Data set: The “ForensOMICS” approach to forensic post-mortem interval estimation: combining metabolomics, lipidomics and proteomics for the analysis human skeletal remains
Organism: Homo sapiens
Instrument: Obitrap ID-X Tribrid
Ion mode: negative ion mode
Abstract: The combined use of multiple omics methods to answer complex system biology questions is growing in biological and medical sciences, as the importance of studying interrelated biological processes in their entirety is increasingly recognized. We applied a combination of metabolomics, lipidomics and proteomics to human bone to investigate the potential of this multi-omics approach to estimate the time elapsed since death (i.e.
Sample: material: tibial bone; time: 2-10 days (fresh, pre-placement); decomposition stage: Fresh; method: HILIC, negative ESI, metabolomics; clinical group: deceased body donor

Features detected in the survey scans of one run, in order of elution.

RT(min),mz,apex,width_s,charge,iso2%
7.66,721.409,4.8e4,29,-,-
7.66,755.350,4.6e4,12,-,-
7.66,512.876,3.2e4,7,-,-
7.66,506.859,3.0e4,12,-,-
7.66,700.410,2.8e4,55,-,-
7.67,570.464,5.2e4,3,-,-
7.67,556.484,4.8e4,3,-,-
7.67,876.619,3.0e4,3,-,-
7.68,590.489,9.4e4,4,-,-
7.68,617.509,3.3e4,4,-,-
7.69,390.890,4.1e4,21,-,-
7.69,831.557,2.9e4,14,-,-
7.70,616.428,1.5e5,9,1,-
7.70,580.492,1.3e5,6,1,-
7.70,621.471,5.7e4,5,-,-
7.70,577.485,3.6e4,7,-,-
7.70,865.582,3.3e4,7,-,-
7.71,376.902,4.0e4,5,-,-
7.71,682.504,3.9e4,9,-,-
7.71,786.839,3.9e4,28,-,-
7.71,588.837,3.6e4,9,-,-
7.72,718.482,1.3e5,6,1,-
7.72,640.466,1.1e5,7,-,-
7.72,1083.002,5.8e4,4,-,-
7.72,790.614,5.5e4,7,-,-
7.72,624.522,4.8e4,5,-,-
7.72,792.427,4.8e4,4,-,-
7.72,620.462,3.9e4,5,-,-
7.72,610.503,3.6e4,5,-,-
7.72,515.893,3.3e4,8,-,-
7.73,618.426,1.5e5,9,1,-
7.73,830.684,1.4e5,5,-,-
7.73,700.491,1.2e5,6,1,-
7.73,685.423,9.5e4,5,-,-
7.73,773.594,9.3e4,5,-,-
7.73,749.577,7.3e4,6,1,-
7.73,608.503,5.8e4,5,-,-
7.73,583.689,5.5e4,2,-,-
7.73,724.439,5.1e4,6,-,-
7.73,520.848,4.5e4,8,-,-
